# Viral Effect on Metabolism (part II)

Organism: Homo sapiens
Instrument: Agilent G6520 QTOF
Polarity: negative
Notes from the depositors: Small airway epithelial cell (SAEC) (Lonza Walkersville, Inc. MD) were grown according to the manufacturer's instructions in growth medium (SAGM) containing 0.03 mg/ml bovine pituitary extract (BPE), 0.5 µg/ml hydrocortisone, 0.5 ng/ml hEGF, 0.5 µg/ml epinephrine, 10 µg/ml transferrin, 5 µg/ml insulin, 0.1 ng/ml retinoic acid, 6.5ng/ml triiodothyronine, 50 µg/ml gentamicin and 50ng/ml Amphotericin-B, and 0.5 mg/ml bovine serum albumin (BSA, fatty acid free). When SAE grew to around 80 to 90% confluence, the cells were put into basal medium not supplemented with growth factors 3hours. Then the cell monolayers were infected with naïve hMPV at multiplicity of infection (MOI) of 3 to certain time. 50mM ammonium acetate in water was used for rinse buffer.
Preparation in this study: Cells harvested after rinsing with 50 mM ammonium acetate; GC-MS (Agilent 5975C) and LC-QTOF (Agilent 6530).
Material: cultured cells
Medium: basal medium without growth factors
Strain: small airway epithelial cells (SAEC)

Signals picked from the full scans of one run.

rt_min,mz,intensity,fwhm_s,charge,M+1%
22.53,391.250,1.0e3,26,-,-
22.53,419.272,9.0e2,6,-,-
22.58,271.027,1.2e3,4,-,-
22.58,456.829,1.1e3,33,-,-
22.61,423.274,1.3e3,5,1,30
22.61,191.019,8.9e2,47,-,-
22.63,234.923,2.3e3,84,-,-
22.63,605.997,9.7e2,74,-,-
22.65,116.071,9.2e2,8,-,-
22.70,270.883,1.2e3,10,-,-
22.70,461.289,1.0e3,26,1,35
22.70,908.053,8.9e2,210,-,-
22.73,780.028,1.2e3,123,-,-
22.73,461.294,9.9e2,14,-,-
22.75,423.275,1.1e3,71,-,-
22.76,254.906,1.2e3,33,-,-
22.78,198.955,1.5e3,67,-,-
22.80,293.891,1.2e3,73,-,-
22.80,450.314,1.1e3,13,-,-
22.80,195.032,1.0e3,13,-,-
22.81,293.888,1.3e3,14,-,-
22.85,196.993,1.0e3,40,-,-
22.86,204.913,1.5e3,90,-,-
22.90,500.837,9.5e2,27,-,-
22.91,191.021,9.3e2,14,-,-
22.91,432.268,9.0e2,15,-,-
22.98,176.930,2.1e3,152,-,-
23.00,297.029,1.0e3,39,-,-
23.00,255.023,9.7e2,52,-,-
23.00,188.937,9.0e2,24,-,-
23.01,214.911,1.6e3,9,-,-
23.01,337.234,1.1e3,78,-,-
23.03,312.900,9.0e2,45,-,-
23.06,257.926,2.0e3,12,-,-
23.06,271.082,9.3e2,17,-,-
23.08,476.839,1.1e3,50,-,-
23.10,167.024,1.2e3,29,-,-
23.10,463.287,9.3e2,12,-,-
23.11,380.902,1.6e3,247,-,-
23.11,133.000,9.5e2,6,-,-
23.11,254.957,8.9e2,35,-,-
23.13,260.919,1.3e3,93,-,-
23.15,98.952,1.8e3,253,-,-
23.18,116.996,1.1e3,7,-,-
23.20,202.053,9.8e2,166,-,-
23.23,288.910,1.6e3,18,-,-
23.23,476.331,1.4e3,11,-,-
23.23,435.284,1.3e3,33,-,-
23.25,450.314,1.0e3,50,-,-
23.25,195.032,9.8e2,25,-,-
23.25,155.061,9.4e2,28,-,-
23.26,254.904,1.3e3,23,-,-
23.28,270.932,8.8e2,48,-,-
23.30,260.918,1.7e3,36,-,-
23.31,271.028,1.6e3,30,-,-
23.31,176.979,1.2e3,33,-,-
23.33,364.889,8.8e2,57,-,-
23.35,253.070,1.5e3,41,-,-
23.35,227.200,1.1e3,50,-,-
23.38,198.955,1.6e3,30,-,-
23.38,476.333,1.6e3,184,-,-
23.43,188.938,9.0e2,7,-,-
23.45,134.972,1.8e3,219,-,-
23.45,263.038,1.3e3,67,-,-
23.45,196.905,1.1e3,17,-,-
23.45,171.138,1.1e3,43,-,-
23.46,441.870,1.2e3,108,-,-
23.46,196.991,1.1e3,6,-,-
23.46,191.019,1.1e3,27,-,-
23.46,463.287,8.9e2,30,-,-
23.51,205.053,1.0e3,98,-,-
23.51,365.250,1.0e3,10,-,-
23.51,325.021,9.8e2,22,-,-
23.51,475.300,9.4e2,72,-,-
23.53,364.887,9.2e2,25,-,-
23.55,132.997,1.1e3,143,-,-
23.55,212.920,9.1e2,8,-,-
23.56,195.031,1.0e3,11,-,-
23.60,983.997,1.5e3,89,-,-
23.60,461.287,1.1e3,34,-,-
23.60,355.997,1.0e3,9,-,-
23.60,281.248,9.6e2,19,-,-
23.63,288.912,1.8e3,14,-,-
23.66,192.070,1.1e3,87,-,-
23.66,1062.018,1.0e3,291,1,30
23.68,249.023,2.0e3,59,-,-
23.68,476.839,1.3e3,42,1,29
23.68,583.337,9.9e2,60,-,-
23.68,196.992,9.4e2,10,-,-
23.70,254.904,1.6e3,24,-,-
23.70,312.901,1.1e3,41,-,-
23.70,155.061,1.0e3,62,-,-
23.70,605.996,9.2e2,35,-,-
23.71,196.904,1.2e3,7,-,-
23.73,259.921,2.0e3,185,-,-
23.73,1030.013,1.9e3,1024,-,-
23.73,412.823,1.5e3,37,-,-
23.75,275.105,1.3e3,112,-,-
23.75,435.289,1.2e3,10,-,-
23.75,432.263,1.0e3,85,-,-
23.76,254.905,1.4e3,38,-,-
23.80,461.292,9.3e2,8,-,-
23.83,518.848,1.8e3,238,-,-
23.83,780.028,1.0e3,45,-,-
23.83,253.066,9.7e2,6,-,-
23.86,345.012,1.3e3,74,-,-
23.86,176.978,1.3e3,49,-,-
23.86,248.971,1.2e3,106,-,-
23.88,288.913,1.5e3,12,-,-
23.88,196.993,1.0e3,59,-,-
23.90,196.907,1.3e3,11,-,-
23.90,311.902,1.1e3,49,-,-
23.90,354.859,9.8e2,19,-,-
23.90,364.237,9.1e2,123,-,-
23.91,365.245,9.6e2,16,-,-
23.91,552.815,8.8e2,75,-,-
23.95,578.815,1.4e3,173,-,-
23.95,448.268,9.3e2,52,-,-
23.96,216.919,1.0e3,117,-,-
23.96,461.288,1.0e3,39,-,-
23.98,435.284,1.4e3,45,-,-
23.98,215.036,9.0e2,61,-,-
24.00,260.917,1.5e3,7,-,-
24.00,168.964,1.1e3,92,-,-
24.03,253.071,1.5e3,12,-,-
24.03,191.020,9.4e2,51,-,-
24.05,440.871,2.5e3,277,-,-
24.05,254.955,9.3e2,16,-,-
24.08,116.999,9.5e2,17,-,-
24.10,227.203,1.1e3,19,-,-
24.10,592.330,9.0e2,18,-,-
24.11,287.911,9.8e2,33,-,-
24.11,415.872,9.4e2,72,-,-
24.11,271.080,9.0e2,6,-,-
24.13,314.882,9.9e2,46,-,-
24.15,174.059,1.9e3,126,-,-
24.15,249.025,1.9e3,10,1,16
24.15,473.273,1.2e3,12,-,-
24.15,330.997,1.2e3,24,-,-
24.16,534.808,2.1e3,203,-,-
24.16,517.851,9.5e2,99,-,-
24.18,263.039,1.1e3,36,-,-
24.21,459.310,1.5e3,79,-,-
24.21,196.905,1.4e3,17,-,-
24.21,227.201,1.1e3,47,-,-
24.23,395.867,2.2e3,228,-,-
24.25,254.956,9.4e2,8,-,-
24.26,271.082,1.0e3,12,-,-
24.26,475.299,8.9e2,29,-,-
24.28,260.919,1.5e3,29,-,-
24.31,337.234,1.1e3,37,-,-
24.31,272.883,9.0e2,101,-,-
24.31,202.053,8.8e2,48,-,-
24.33,249.022,2.3e3,29,-,-
24.35,167.024,1.1e3,64,-,-
24.36,364.888,1.2e3,69,-,-
24.38,196.907,1.2e3,10,-,-
24.40,456.830,1.9e3,210,-,-
24.40,209.071,1.5e3,7,-,-
24.40,434.970,1.4e3,122,-,-
24.41,168.962,1.2e3,13,-,-
24.41,255.022,9.8e2,7,-,-
24.43,195.032,1.1e3,54,-,-
24.43,354.855,1.1e3,55,-,-
24.46,227.203,9.6e2,11,-,-
24.46,519.847,8.9e2,80,-,-
24.48,312.986,2.0e3,162,-,-
24.48,209.069,1.9e3,336,-,-
24.48,253.069,1.5e3,50,-,-
24.50,192.903,2.4e3,402,-,-
24.50,412.824,2.0e3,105,-,-
24.50,271.078,9.5e2,25,-,-
24.50,195.938,9.0e2,70,-,-
24.51,254.909,1.4e3,8,-,-
24.53,271.028,1.7e3,69,-,-
24.55,263.037,1.5e3,61,-,-
24.55,983.997,1.1e3,52,-,-
24.56,275.104,9.4e2,31,-,-
24.56,413.870,9.2e2,10,-,-
24.58,116.997,1.2e3,9,-,-
24.60,458.831,9.6e2,49,-,-
24.60,276.222,9.6e2,38,-,-
24.61,461.285,9.4e2,11,-,-
24.63,198.955,1.7e3,66,-,-
24.63,374.853,9.8e2,19,-,-
24.65,500.838,1.1e3,191,-,-
24.66,254.903,1.7e3,15,-,-
24.66,473.280,1.2e3,50,-,-
24.71,435.287,1.3e3,11,-,-
24.71,448.268,9.1e2,15,-,-
24.73,297.028,1.1e3,114,-,-
24.75,114.926,1.3e3,289,-,-
24.76,196.908,1.3e3,8,-,-
24.76,473.274,1.0e3,6,-,-
24.76,448.985,1.0e3,140,-,-
24.78,439.874,1.4e3,170,-,-
24.78,517.849,9.1e2,91,-,-
24.80,176.974,9.4e2,16,-,-
24.81,450.312,1.0e3,56,-,-
24.81,272.880,9.5e2,15,-,-
24.83,398.862,2.1e3,228,-,-
24.83,435.281,1.1e3,15,-,-
24.83,202.054,9.3e2,17,-,-
24.85,312.900,1.1e3,60,-,-
24.86,552.817,9.6e2,80,-,-
24.88,284.269,1.4e3,9,-,-
24.88,591.336,1.0e3,36,-,-
24.90,198.954,1.8e3,37,-,-
24.90,227.198,1.1e3,11,-,-
24.90,390.962,1.0e3,21,-,-
24.91,288.911,2.1e3,77,-,-
24.93,249.021,2.0e3,11,-,-
24.95,432.264,1.1e3,99,-,-
24.95,311.899,9.8e2,9,-,-
24.96,276.222,9.7e2,54,-,-
24.96,205.054,9.4e2,28,-,-
24.98,312.898,1.1e3,15,-,-
24.98,176.975,9.7e2,8,-,-
25.01,171.138,1.3e3,116,-,-
25.01,196.994,1.1e3,22,-,-
25.06,270.881,1.8e3,182,-,-
25.06,311.902,1.1e3,74,-,-
25.06,461.286,8.9e2,17,-,-
25.10,476.839,1.6e3,156,1,38
25.10,270.936,9.3e2,11,-,-
25.11,475.841,2.0e3,199,-,-
25.13,253.067,1.4e3,17,-,-
25.15,254.905,1.6e3,60,-,-
25.16,414.873,2.5e3,219,-,-
25.16,94.980,1.0e3,34,-,-
25.16,325.023,9.7e2,24,-,-
25.18,249.024,2.1e3,17,-,-
25.20,473.276,1.2e3,15,-,-
25.20,609.350,1.1e3,52,-,-
25.21,423.274,1.2e3,121,-,-
25.21,275.105,1.0e3,12,-,-
25.23,535.808,9.9e2,75,-,-
25.26,459.316,1.1e3,10,-,-
25.28,271.081,1.1e3,42,-,-
25.31,358.879,2.2e3,301,-,-
25.31,195.034,1.3e3,134,-,-
25.31,415.873,8.9e2,91,-,-
25.33,253.216,2.0e3,9,-,-
25.33,281.248,1.7e3,7,-,-
25.33,337.234,1.6e3,13,-,-
25.33,311.167,1.3e3,7,-,-
25.33,691.975,1.2e3,5,-,-
25.33,940.003,1.2e3,4,-,-
25.33,261.060,1.1e3,3,-,-
25.33,275.107,9.9e2,22,-,-
25.33,270.930,9.1e2,21,-,-
25.33,442.866,9.0e2,29,-,-
25.35,582.367,1.1e3,40,-,-
25.35,281.246,1.0e3,13,-,-
25.35,606.000,9.3e2,8,-,-
25.36,605.996,1.0e3,130,-,-
25.38,263.041,8.8e2,7,-,-
25.40,494.935,9.7e2,46,-,-
25.40,354.856,8.8e2,48,-,-
25.41,297.026,9.3e2,41,-,-
25.43,311.902,1.0e3,22,-,-
25.43,908.053,9.8e2,460,-,-
25.45,176.977,1.0e3,21,-,-
25.45,241.217,9.5e2,40,-,-
25.46,286.048,9.8e2,112,-,-
25.46,234.047,9.0e2,71,-,-
25.48,274.882,2.4e3,11,-,-
25.50,370.867,2.6e3,183,-,-
25.50,435.289,1.4e3,11,-,-
25.50,116.997,1.2e3,18,-,-
25.51,196.904,1.6e3,18,-,-
25.53,198.957,1.4e3,7,-,-
25.53,439.875,1.2e3,36,-,-
25.56,274.881,2.5e3,227,-,-
25.56,293.891,2.4e3,183,-,-
25.58,270.879,1.5e3,8,-,-
25.60,253.071,1.7e3,41,-,-
25.60,306.074,1.7e3,14,-,-
25.61,356.993,2.1e3,212,-,-
25.63,434.970,1.5e3,127,-,-
25.63,473.845,1.3e3,207,-,-
25.68,780.027,1.2e3,189,-,-
25.73,198.954,1.4e3,18,-,-
25.73,272.881,9.2e2,38,-,-
25.76,214.914,2.4e3,229,-,-
25.76,255.023,1.3e3,34,-,-
25.80,196.907,1.4e3,19,-,-
25.81,288.909,2.0e3,30,-,-
25.83,132.996,1.3e3,36,-,-
25.86,286.046,1.0e3,13,-,-
25.88,249.023,1.9e3,24,-,-
25.88,167.026,9.1e2,56,-,-
25.91,591.336,1.0e3,37,-,-
25.91,461.291,9.3e2,46,-,-
25.93,490.801,9.7e2,64,-,-
25.95,253.068,1.5e3,24,-,-
25.95,196.992,1.2e3,17,-,-
25.98,881.024,1.3e3,301,-,-
25.98,473.278,1.3e3,53,-,-
26.01,249.026,1.9e3,8,-,-
26.01,192.071,1.1e3,14,-,-
26.03,117.000,1.1e3,6,-,-
26.06,270.881,1.7e3,46,-,-
26.08,260.919,1.5e3,131,-,-
26.10,412.825,1.7e3,58,-,-
26.10,255.024,1.1e3,17,-,-
26.10,441.872,9.4e2,32,-,-
26.10,176.978,9.3e2,46,-,-
26.13,311.902,1.1e3,38,-,-
26.15,249.022,2.3e3,11,-,-
26.15,116.997,1.1e3,10,-,-
26.15,354.855,1.1e3,53,-,-
26.15,430.833,1.1e3,128,-,-
26.20,356.994,2.1e3,52,-,-
26.20,439.875,1.2e3,63,-,-
26.20,390.962,9.3e2,13,-,-
26.21,272.881,8.8e2,5,-,-
26.26,271.078,1.2e3,41,-,-
26.28,294.889,2.4e3,171,-,-
26.28,380.899,1.2e3,14,1,31
26.28,212.918,8.9e2,14,-,-
26.28,441.873,8.9e2,36,-,-
26.30,955.973,1.3e3,49,-,-
26.30,176.974,9.4e2,15,-,-
26.33,288.911,2.3e3,70,-,-
26.35,254.905,1.7e3,59,-,-
26.35,116.999,1.2e3,22,-,-
26.36,253.067,1.4e3,14,-,-
26.38,476.329,1.3e3,7,-,-
26.38,155.061,1.2e3,116,-,-
26.38,494.937,9.8e2,45,-,-
26.40,259.921,2.0e3,108,-,-
26.40,364.888,1.4e3,87,-,-
26.40,270.934,1.1e3,30,-,-
26.40,216.919,9.5e2,95,-,-
26.41,270.884,1.6e3,15,-,-
26.41,318.887,1.5e3,267,-,-
26.41,167.022,9.3e2,9,-,-
26.45,271.076,1.0e3,15,-,-
26.45,430.835,1.0e3,9,-,-
26.45,175.957,8.9e2,25,-,-
26.46,121.130,1.1e3,32,-,-
26.50,198.955,1.4e3,43,-,-
26.50,463.285,1.2e3,15,-,-
26.50,165.135,1.1e3,40,-,-
26.50,297.030,1.1e3,58,-,-
26.50,311.900,1.0e3,12,-,-
26.51,364.889,1.5e3,12,-,-
26.53,114.926,1.4e3,87,-,-
26.53,404.231,1.0e3,7,-,-
26.53,287.041,9.5e2,9,-,-
26.53,306.079,8.9e2,5,-,-
26.55,473.282,1.9e3,6,1,44
26.55,176.979,9.7e2,8,-,-
26.55,263.102,9.0e2,12,-,-
26.56,271.080,1.4e3,9,-,-
26.58,116.996,1.1e3,13,-,-
26.58,781.469,9.7e2,43,1,57
26.60,783.440,1.1e3,38,-,-
26.61,270.881,1.7e3,17,-,-
26.61,168.965,1.4e3,90,-,-
26.63,307.015,1.2e3,32,-,-
26.63,757.427,1.1e3,12,-,-
26.63,150.947,9.8e2,16,-,-
26.65,345.013,1.8e3,118,-,-
26.65,137.937,1.8e3,43,-,-
26.65,327.015,1.7e3,15,-,-
26.65,499.277,1.2e3,14,-,-
26.66,499.271,1.3e3,14,-,-
26.66,255.021,1.0e3,8,-,-
26.66,345.087,1.0e3,8,-,-
26.68,287.224,1.2e3,8,-,-
26.70,241.217,1.0e3,32,-,-
26.73,625.388,1.5e3,15,-,-
26.73,392.240,1.3e3,14,-,-
26.73,571.237,9.9e2,36,-,-
26.73,539.309,9.8e2,5,-,-
26.75,423.276,2.4e3,37,-,-
26.75,593.342,1.0e3,8,-,-
26.75,253.220,9.3e2,14,-,-
26.76,610.349,1.9e3,50,1,61
26.76,460.307,1.5e3,61,-,-
26.76,757.425,1.3e3,45,-,-
26.76,627.363,1.1e3,19,-,-
26.76,392.245,1.1e3,7,-,-
26.76,617.360,9.5e2,11,-,-
26.76,464.292,9.2e2,7,-,-
26.78,417.270,1.7e3,57,-,-
26.78,254.022,1.3e3,24,-,-
26.78,278.154,1.3e3,41,-,-
26.78,773.468,1.1e3,54,1,45
26.78,225.077,1.1e3,10,-,-
26.78,235.111,1.0e3,17,-,-
26.78,652.392,9.5e2,31,-,-
26.80,406.248,1.3e3,49,-,-
26.80,274.052,1.3e3,26,-,-
26.80,462.284,1.2e3,18,-,-
26.80,350.105,1.1e3,9,-,-
26.80,370.868,9.9e2,14,-,-
26.81,477.332,2.0e3,7,-,-
